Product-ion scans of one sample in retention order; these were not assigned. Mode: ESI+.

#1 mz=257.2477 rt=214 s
mass_to_charge = { 89.062, 97.104, 109.096, 161.050, 163.075, 179.109, 181.168, 214.980, 239.156, 257.244 };
i = { 23, 22, 21, 22, 19, 19, 18, 17, 23, 100 };

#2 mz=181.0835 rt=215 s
mass_to_charge = { 180.104, 181.083, 181.135 };
i = { 19, 100, 8 };

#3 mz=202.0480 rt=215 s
mass_to_charge = { 97.061, 158.951, 170.118, 183.174, 185.119, 202.044 };
i = { 22, 27, 5, 17, 29, 100 };

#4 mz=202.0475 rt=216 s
mass_to_charge = { 85.098, 106.044, 135.119, 142.133, 143.077, 154.986, 183.061, 183.134, 184.105, 202.049 };
i = { 10, 15, 10, 12, 9, 12, 10, 12, 12, 100 };

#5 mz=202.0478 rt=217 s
mass_to_charge = { 128.954, 142.971, 159.960, 169.997, 183.103, 183.142, 184.071, 202.049 };
i = { 23, 18, 15, 14, 16, 23, 23, 100 };

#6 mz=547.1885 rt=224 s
mass_to_charge = { 233.075, 337.029, 337.104, 338.109 };
i = { 15, 5, 100, 18 };

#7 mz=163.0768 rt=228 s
mass_to_charge = { 76.930, 105.033, 105.994 };
i = { 12, 100, 13 };

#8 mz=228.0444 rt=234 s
mass_to_charge = { 105.029, 109.066, 111.114, 149.063, 195.024, 209.154, 210.989, 211.099, 212.099, 219.041 };
i = { 42, 16, 24, 66, 20, 16, 18, 100, 20, 14 };

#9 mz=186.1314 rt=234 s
mass_to_charge = { 127.096, 139.078, 145.107, 163.055, 163.115, 164.119, 181.127, 181.158, 182.125, 186.132 };
i = { 10, 5, 5, 6, 100, 17, 33, 5, 7, 59 };

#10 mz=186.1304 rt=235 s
mass_to_charge = { 93.070, 103.056, 121.071, 145.106, 163.068, 163.116, 168.076, 181.004, 181.125, 186.131 };
i = { 5, 5, 7, 4, 10, 99, 6, 5, 24, 100 };

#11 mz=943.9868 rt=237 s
mass_to_charge = { 151.052, 195.118, 237.139, 307.112, 307.195, 315.179, 337.098, 413.199, 589.306, 662.973 };
i = { 69, 71, 68, 61, 65, 65, 100, 81, 71, 59 };

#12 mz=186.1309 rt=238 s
mass_to_charge = { 127.059, 145.076, 145.103, 149.117, 163.082, 163.116, 164.117, 181.011, 181.126, 186.129 };
i = { 5, 5, 14, 5, 11, 100, 12, 7, 53, 86 };

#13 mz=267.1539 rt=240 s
mass_to_charge = { 95.089, 97.105, 207.062, 221.012, 223.217, 231.119, 232.076, 251.206, 265.224, 267.156 };
i = { 14, 19, 14, 22, 15, 15, 16, 21, 17, 100 };

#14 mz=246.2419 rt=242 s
mass_to_charge = { 124.080, 203.009, 203.040, 228.160, 228.210, 228.234 };
i = { 100, 49, 67, 25, 18, 52 };

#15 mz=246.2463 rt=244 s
mass_to_charge = { 102.092, 106.037, 203.012, 203.032, 211.124, 228.239, 229.206 };
i = { 49, 27, 33, 100, 40, 65, 18 };

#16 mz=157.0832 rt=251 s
mass_to_charge = { 111.082, 130.093, 137.119, 138.099, 157.087 };
i = { 22, 14, 18, 15, 100 };

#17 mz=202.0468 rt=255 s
mass_to_charge = { 150.133, 153.132, 163.117, 177.960, 179.003, 189.103, 190.160, 202.050 };
i = { 24, 15, 23, 20, 17, 10, 17, 100 };

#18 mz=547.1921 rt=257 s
mass_to_charge = { 233.079, 337.106, 338.109 };
i = { 12, 100, 21 };

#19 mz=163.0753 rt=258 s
mass_to_charge = { 105.032, 163.078 };
i = { 58, 100 };

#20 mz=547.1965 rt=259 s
mass_to_charge = { 233.077, 337.106, 338.110 };
i = { 12, 100, 18 };

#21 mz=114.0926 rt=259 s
mass_to_charge = { 102.804, 114.089 };
i = { 8, 100 };

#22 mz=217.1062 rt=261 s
mass_to_charge = { 105.035, 133.095, 160.821, 197.009, 207.056, 215.025, 217.105 };
i = { 62, 14, 18, 19, 22, 14, 100 };

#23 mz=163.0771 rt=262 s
mass_to_charge = { 105.003, 105.033 };
i = { 23, 100 };

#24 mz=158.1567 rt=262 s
mass_to_charge = { 90.964, 92.981, 141.085 };
i = { 73, 32, 100 };

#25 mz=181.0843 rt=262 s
mass_to_charge = { 180.137, 181.052, 181.083, 181.129, 181.235 };
i = { 53, 11, 100, 16, 4 };

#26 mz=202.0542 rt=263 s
mass_to_charge = { 95.083, 109.114, 118.978, 143.109, 185.053 };
i = { 89, 22, 50, 100, 80 };

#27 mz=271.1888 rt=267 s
mass_to_charge = { 99.045, 163.073, 166.085, 201.210, 203.072, 212.210, 251.078, 254.207, 271.190 };
i = { 15, 9, 6, 10, 10, 2, 8, 11, 100 };

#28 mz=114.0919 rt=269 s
mass_to_charge = { 97.067, 114.091 };
i = { 13, 100 };

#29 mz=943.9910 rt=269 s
mass_to_charge = { 101.074, 233.078, 261.138, 282.117, 337.110, 446.974, 484.063, 502.796, 565.043, 943.992 };
i = { 21, 22, 18, 20, 17, 16, 20, 18, 21, 100 };

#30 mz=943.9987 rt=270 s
mass_to_charge = { 157.078, 181.005, 221.102, 259.112, 337.075, 337.911, 407.030, 445.155, 582.983, 944.000 };
i = { 12, 11, 10, 9, 12, 10, 17, 9, 14, 100 };

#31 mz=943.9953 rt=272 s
mass_to_charge = { 107.053, 256.834, 263.150, 281.113, 283.153, 337.065, 395.046, 455.032, 722.510, 944.005 };
i = { 22, 20, 20, 21, 21, 23, 24, 24, 21, 100 };

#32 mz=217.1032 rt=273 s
mass_to_charge = { 105.034, 106.040, 160.992, 174.954, 177.039, 178.999, 197.001, 204.052, 215.017, 217.103 };
i = { 91, 19, 16, 19, 35, 29, 18, 24, 64, 100 };

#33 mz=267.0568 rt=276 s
mass_to_charge = { 147.119, 155.078, 197.133, 207.099, 213.181, 251.131, 263.072, 265.126, 265.195 };
i = { 94, 46, 60, 78, 100, 61, 90, 29, 47 };

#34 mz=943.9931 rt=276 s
mass_to_charge = { 181.091, 211.099, 233.140, 255.132, 272.945, 294.188, 296.836, 337.106, 797.077, 944.000 };
i = { 21, 24, 18, 20, 21, 24, 18, 33, 24, 100 };

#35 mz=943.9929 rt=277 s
mass_to_charge = { 181.086, 195.104, 245.162, 299.017, 312.804, 313.235, 337.102, 395.181, 429.241, 943.990 };
i = { 14, 14, 13, 17, 13, 12, 30, 14, 13, 100 };

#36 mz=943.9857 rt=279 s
mass_to_charge = { 231.144, 249.143, 296.231, 316.782, 337.096, 338.110, 430.696, 581.253, 632.138, 943.997 };
i = { 11, 10, 11, 15, 18, 8, 9, 9, 8, 100 };

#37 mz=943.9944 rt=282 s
mass_to_charge = { 181.086, 192.096, 226.142, 275.087, 337.120, 364.750, 365.143, 377.065, 593.243, 943.993 };
i = { 12, 13, 12, 9, 21, 10, 13, 14, 13, 100 };

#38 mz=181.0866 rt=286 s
mass_to_charge = { 99.049, 155.086, 159.967, 166.064, 181.083 };
i = { 27, 25, 18, 19, 100 };

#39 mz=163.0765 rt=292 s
mass_to_charge = { 96.918, 105.033, 106.033, 119.047, 127.076 };
i = { 31, 100, 90, 36, 42 };

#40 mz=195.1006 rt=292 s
mass_to_charge = { 135.040, 170.967, 179.061, 195.099 };
i = { 7, 13, 4, 100 };

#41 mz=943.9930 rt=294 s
mass_to_charge = { 198.110, 233.081, 234.015, 337.106, 365.104, 448.997, 544.593, 627.942, 741.074, 943.984 };
i = { 12, 15, 14, 14, 13, 13, 14, 14, 14, 100 };

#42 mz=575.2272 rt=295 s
mass_to_charge = { 233.069, 261.107, 262.109, 285.041, 337.107, 338.106, 365.134, 366.076, 366.140, 557.165 };
i = { 10, 28, 7, 5, 61, 16, 100, 6, 27, 5 };

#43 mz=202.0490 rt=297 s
mass_to_charge = { 115.094, 117.092, 179.003, 185.123, 202.051 };
i = { 16, 18, 19, 23, 100 };

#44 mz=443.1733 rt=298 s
mass_to_charge = { 132.104, 233.081, 234.076, 259.142, 261.113, 262.123, 315.106, 329.179, 333.124, 407.146 };
i = { 12, 100, 9, 10, 17, 9, 11, 12, 12, 10 };

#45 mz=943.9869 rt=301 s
mass_to_charge = { 242.884, 243.144, 316.718, 337.094, 365.127, 366.149, 598.997, 659.042, 689.136, 765.325 };
i = { 59, 73, 56, 52, 77, 100, 54, 49, 51, 47 };

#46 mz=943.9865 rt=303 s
mass_to_charge = { 206.114, 211.137, 297.227, 334.133, 339.113, 365.138, 416.867, 436.070, 506.126, 724.015 };
i = { 66, 83, 100, 88, 75, 67, 75, 74, 82, 63 };

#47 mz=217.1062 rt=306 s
mass_to_charge = { 105.001, 105.033, 134.892, 160.992, 192.994, 195.040, 197.013, 215.021, 217.106 };
i = { 31, 55, 10, 25, 20, 16, 31, 11, 100 };

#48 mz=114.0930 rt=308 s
mass_to_charge = { 74.969, 114.093 };
i = { 11, 100 };

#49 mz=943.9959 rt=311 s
mass_to_charge = { 245.122, 267.036, 277.173, 382.232, 388.681, 511.265, 599.252, 754.728, 940.655, 944.009 };
i = { 20, 26, 22, 30, 21, 23, 24, 25, 26, 100 };

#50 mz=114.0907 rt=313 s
mass_to_charge = { 113.052, 113.962, 114.091 };
i = { 22, 20, 100 };

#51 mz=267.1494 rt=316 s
mass_to_charge = { 125.127, 190.128, 191.073, 217.031, 243.026, 247.090, 250.157, 251.207 };
i = { 68, 71, 53, 100, 77, 62, 64, 92 };

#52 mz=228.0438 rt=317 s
mass_to_charge = { 105.023, 127.108, 149.031, 167.149, 184.925, 211.089, 212.092 };
i = { 77, 53, 66, 47, 46, 100, 64 };

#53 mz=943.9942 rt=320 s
mass_to_charge = { 168.085, 227.108, 263.066, 287.014, 327.168, 337.101, 353.091, 446.818, 580.837, 943.987 };
i = { 15, 16, 15, 13, 15, 29, 21, 19, 13, 100 };

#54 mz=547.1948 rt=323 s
mass_to_charge = { 233.078, 337.020, 337.103, 338.105 };
i = { 12, 4, 100, 18 };

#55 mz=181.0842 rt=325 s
mass_to_charge = { 159.974 };
i = { 100 };

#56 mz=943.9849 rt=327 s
mass_to_charge = { 270.202, 281.119, 285.170, 337.104, 408.176, 518.278, 555.305, 705.303, 881.155, 943.996 };
i = { 23, 31, 30, 71, 30, 25, 25, 27, 29, 100 };

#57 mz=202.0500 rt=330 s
mass_to_charge = { 89.064, 97.060, 97.973, 173.106, 202.049 };
i = { 11, 10, 18, 15, 100 };

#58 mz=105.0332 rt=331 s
mass_to_charge = { 77.043, 105.031 };
i = { 15, 100 };

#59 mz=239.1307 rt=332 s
mass_to_charge = { 95.087, 105.031, 163.022, 163.076, 164.065, 164.084, 181.083, 183.088, 205.064, 235.101 };
i = { 13, 21, 13, 100, 13, 14, 13, 12, 10, 14 };

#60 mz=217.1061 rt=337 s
mass_to_charge = { 90.978, 105.032, 160.989, 171.038, 197.010, 198.061, 199.087, 200.102, 215.006, 217.102 };
i = { 24, 40, 34, 26, 16, 29, 14, 20, 18, 100 };

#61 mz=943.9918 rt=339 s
mass_to_charge = { 191.078, 255.108, 311.969, 337.080, 461.247, 730.383, 775.046, 880.084, 880.507, 943.983 };
i = { 15, 11, 12, 13, 9, 11, 12, 10, 10, 100 };

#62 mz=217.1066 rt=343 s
mass_to_charge = { 105.014, 105.035, 197.027, 215.020, 217.109 };
i = { 6, 100, 23, 35, 71 };

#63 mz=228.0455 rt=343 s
mass_to_charge = { 88.949, 149.060, 149.115, 163.107, 169.167, 209.148, 211.103 };
i = { 34, 100, 22, 25, 22, 16, 53 };

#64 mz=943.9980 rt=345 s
mass_to_charge = { 97.063, 187.127, 195.110, 232.019, 251.187, 282.964, 335.848, 337.129, 760.199, 944.012 };
i = { 17, 18, 20, 18, 19, 19, 15, 15, 14, 100 };

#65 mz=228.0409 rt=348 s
mass_to_charge = { 90.981, 101.059, 105.034, 134.065, 181.076, 186.186, 204.962, 209.086, 211.096, 228.044 };
i = { 22, 5, 24, 5, 22, 18, 14, 20, 35, 100 };

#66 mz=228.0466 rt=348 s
mass_to_charge = { 101.062, 105.032, 124.082, 149.054, 169.128, 186.996, 187.166, 210.146, 211.101, 228.049 };
i = { 17, 25, 12, 45, 14, 12, 10, 13, 25, 100 };

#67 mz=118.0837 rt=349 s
mass_to_charge = { 118.036, 118.083, 118.194 };
i = { 22, 100, 5 };

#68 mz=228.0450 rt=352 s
mass_to_charge = { 89.062, 149.055, 169.004, 173.137, 189.177, 191.185, 200.145, 211.099, 211.974, 217.797 };
i = { 50, 52, 50, 40, 20, 57, 43, 100, 57, 17 };

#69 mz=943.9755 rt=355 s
mass_to_charge = { 256.800, 277.107, 337.073, 337.113, 365.087, 420.962, 501.163, 627.261, 628.878, 943.973 };
i = { 24, 21, 24, 23, 20, 21, 21, 29, 25, 100 };

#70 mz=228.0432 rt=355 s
mass_to_charge = { 90.969, 105.039, 127.107, 165.058, 181.126, 191.122, 209.161, 209.194, 211.059, 228.044 };
i = { 11, 19, 12, 33, 12, 14, 16, 11, 12, 100 };

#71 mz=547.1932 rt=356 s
mass_to_charge = { 227.097, 233.080, 234.082, 307.157, 337.106, 338.107 };
i = { 3, 13, 4, 3, 100, 16 };

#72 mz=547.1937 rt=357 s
mass_to_charge = { 231.021, 231.102, 233.077, 337.107, 338.116, 339.114 };
i = { 3, 4, 18, 100, 28, 4 };

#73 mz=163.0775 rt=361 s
mass_to_charge = { 105.035 };
i = { 100 };

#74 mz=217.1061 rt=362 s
mass_to_charge = { 105.979, 197.018 };
i = { 58, 100 };

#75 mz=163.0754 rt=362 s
mass_to_charge = { 105.035, 163.077 };
i = { 23, 100 };

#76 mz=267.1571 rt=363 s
mass_to_charge = { 111.032, 224.922, 245.042, 250.147, 267.155 };
i = { 15, 6, 16, 20, 100 };

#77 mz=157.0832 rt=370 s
mass_to_charge = { 111.080, 157.085 };
i = { 15, 100 };

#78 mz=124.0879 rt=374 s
mass_to_charge = { 81.882 };
i = { 100 };

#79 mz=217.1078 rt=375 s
mass_to_charge = { 105.033, 160.969, 167.107, 180.004, 199.102, 217.105 };
i = { 49, 12, 14, 14, 18, 100 };

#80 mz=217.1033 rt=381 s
mass_to_charge = { 105.038, 160.985, 164.091, 171.141, 215.028, 217.107 };
i = { 43, 6, 4, 12, 14, 100 };

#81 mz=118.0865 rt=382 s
mass_to_charge = { 117.088, 118.087 };
i = { 16, 100 };

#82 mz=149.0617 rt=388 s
mass_to_charge = { 105.035, 149.058 };
i = { 31, 100 };

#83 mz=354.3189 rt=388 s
mass_to_charge = { 107.055, 222.061, 238.180, 313.285, 318.167, 331.271, 331.307, 349.155, 352.195, 354.321 };
i = { 15, 13, 13, 31, 13, 28, 57, 14, 14, 100 };

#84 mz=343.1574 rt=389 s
mass_to_charge = { 105.033, 106.033, 163.015, 163.074, 164.085, 167.829, 222.124, 225.090, 313.078, 333.206 };
i = { 28, 7, 4, 100, 14, 5, 4, 4, 6, 4 };

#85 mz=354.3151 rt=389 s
mass_to_charge = { 99.051, 131.086, 145.081, 204.195, 251.273, 311.045, 331.268, 331.316, 332.316, 337.208 };
i = { 44, 61, 44, 37, 36, 41, 43, 100, 42, 38 };

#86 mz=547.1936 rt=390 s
mass_to_charge = { 233.077, 234.089, 235.094, 337.107, 338.111, 339.078, 339.113 };
i = { 10, 3, 3, 100, 17, 3, 4 };

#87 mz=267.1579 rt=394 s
mass_to_charge = { 109.104, 123.086, 155.076, 197.016, 249.143, 249.185, 267.155 };
i = { 14, 15, 16, 11, 12, 15, 100 };

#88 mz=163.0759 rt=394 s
mass_to_charge = { 95.084, 105.034, 106.041, 106.952 };
i = { 17, 100, 29, 7 };

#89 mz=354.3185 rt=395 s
mass_to_charge = { 125.063, 195.129, 217.066, 218.910, 268.027, 313.272, 331.302, 332.301, 337.200, 348.212 };
i = { 15, 24, 17, 21, 18, 17, 100, 29, 14, 22 };

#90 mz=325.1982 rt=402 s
mass_to_charge = { 109.096, 121.112, 238.978, 243.237, 257.148, 265.187, 306.077, 307.215, 323.113, 325.197 };
i = { 28, 30, 15, 22, 13, 11, 28, 24, 14, 100 };

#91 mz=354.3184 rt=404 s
mass_to_charge = { 111.087, 117.071, 151.112, 222.053, 296.085, 313.286, 331.226, 331.298, 332.295, 354.323 };
i = { 23, 27, 24, 37, 23, 61, 30, 49, 25, 100 };

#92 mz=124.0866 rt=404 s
mass_to_charge = { 123.095, 123.111, 124.042, 124.089 };
i = { 15, 13, 19, 100 };

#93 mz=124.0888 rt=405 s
mass_to_charge = { 95.018, 117.988, 124.087 };
i = { 4, 19, 100 };

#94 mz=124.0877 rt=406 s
mass_to_charge = { 124.028, 124.064, 124.087 };
i = { 16, 21, 100 };

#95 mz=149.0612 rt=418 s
mass_to_charge = { 101.129, 105.032, 131.003, 149.062 };
i = { 2, 11, 6, 100 };

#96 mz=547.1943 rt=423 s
mass_to_charge = { 233.077, 337.030, 337.105, 338.077, 338.111 };
i = { 10, 4, 100, 4, 14 };

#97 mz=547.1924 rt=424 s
mass_to_charge = { 233.078, 337.107, 338.052, 338.111, 339.101 };
i = { 20, 100, 4, 26, 3 };

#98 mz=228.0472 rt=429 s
mass_to_charge = { 83.090, 101.046, 149.059, 209.156, 211.066, 228.044 };
i = { 10, 3, 9, 11, 9, 100 };

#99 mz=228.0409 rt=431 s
mass_to_charge = { 209.134, 211.100, 228.044 };
i = { 14, 29, 100 };

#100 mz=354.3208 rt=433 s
mass_to_charge = { 107.053, 131.075, 131.093, 147.087, 313.282, 331.250, 331.305, 332.309, 349.340, 354.323 };
i = { 24, 14, 14, 13, 17, 15, 100, 19, 14, 93 };

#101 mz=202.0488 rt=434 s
mass_to_charge = { 139.109, 184.125, 202.049 };
i = { 11, 11, 100 };

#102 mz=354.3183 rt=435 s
mass_to_charge = { 113.077, 117.074, 313.286, 314.297, 331.289, 332.298, 338.339, 349.316, 350.260, 352.207 };
i = { 21, 25, 21, 34, 100, 45, 21, 40, 18, 21 };

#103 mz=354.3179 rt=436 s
mass_to_charge = { 99.062, 100.032, 117.073, 189.126, 197.179, 201.168, 313.275, 331.305, 332.312, 349.280 };
i = { 23, 20, 31, 21, 20, 22, 28, 100, 19, 18 };

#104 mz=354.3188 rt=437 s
mass_to_charge = { 117.059, 131.094, 135.086, 184.074, 295.121, 313.301, 331.304, 332.307, 352.219, 354.316 };
i = { 11, 19, 9, 11, 11, 11, 100, 17, 9, 61 };

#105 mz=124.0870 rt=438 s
mass_to_charge = { 106.065, 124.086 };
i = { 8, 100 };

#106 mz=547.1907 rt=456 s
mass_to_charge = { 233.084, 245.001, 261.111, 315.110, 337.019, 337.102, 338.116 };
i = { 16, 4, 3, 4, 8, 100, 17 };

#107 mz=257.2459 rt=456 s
mass_to_charge = { 85.098, 89.064, 103.070, 199.986, 201.148, 238.222, 239.116 };
i = { 95, 100, 66, 64, 91, 29, 75 };

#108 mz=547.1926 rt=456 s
mass_to_charge = { 121.058, 223.053, 233.078, 337.102, 338.061, 338.102 };
i = { 5, 3, 18, 100, 5, 22 };

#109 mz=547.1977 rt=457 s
mass_to_charge = { 141.132, 233.083, 337.007, 337.061, 337.102, 338.113, 339.100, 339.116, 371.149, 373.232 };
i = { 4, 17, 5, 17, 100, 23, 5, 5, 4, 4 };

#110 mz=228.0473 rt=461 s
mass_to_charge = { 129.086, 209.160, 211.183 };
i = { 59, 100, 61 };

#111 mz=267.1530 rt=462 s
mass_to_charge = { 99.120, 152.177, 164.143, 228.180, 239.167, 249.188, 267.152 };
i = { 25, 7, 16, 6, 19, 22, 100 };

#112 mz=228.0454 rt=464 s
mass_to_charge = { 83.085, 105.005, 127.104, 149.051, 165.067, 209.162, 211.097, 212.100, 228.048 };
i = { 11, 8, 9, 9, 10, 13, 10, 10, 100 };

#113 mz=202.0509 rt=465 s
mass_to_charge = { 201.048, 201.074, 201.107, 202.050 };
i = { 19, 12, 15, 100 };

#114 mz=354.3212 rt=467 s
mass_to_charge = { 100.066, 111.118, 117.073, 131.085, 231.200, 313.293, 331.276, 331.305, 332.306, 354.316 };
i = { 18, 19, 41, 40, 18, 41, 52, 77, 60, 100 };

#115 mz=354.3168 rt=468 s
mass_to_charge = { 99.061, 117.075, 165.134, 209.213, 276.214, 313.286, 331.303, 332.280, 332.317, 354.317 };
i = { 27, 16, 13, 12, 12, 26, 100, 19, 29, 96 };

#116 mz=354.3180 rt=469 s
mass_to_charge = { 99.063, 99.123, 111.063, 113.074, 117.074, 222.063, 237.098, 331.306, 350.333, 354.317 };
i = { 26, 23, 26, 39, 36, 25, 26, 100, 27, 85 };

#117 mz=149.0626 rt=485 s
mass_to_charge = { 105.025, 149.062 };
i = { 12, 100 };

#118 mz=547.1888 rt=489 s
mass_to_charge = { 109.104, 231.090, 233.083, 306.979, 336.891, 336.997, 337.105, 338.082, 338.110, 339.120 };
i = { 4, 4, 13, 4, 4, 4, 100, 4, 10, 5 };

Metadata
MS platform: maXis
Study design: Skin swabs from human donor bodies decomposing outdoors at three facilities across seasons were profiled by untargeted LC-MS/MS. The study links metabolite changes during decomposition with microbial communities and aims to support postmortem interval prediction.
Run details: run type: blank; method: reverse phase C18, positive ESI, maXis II
Project: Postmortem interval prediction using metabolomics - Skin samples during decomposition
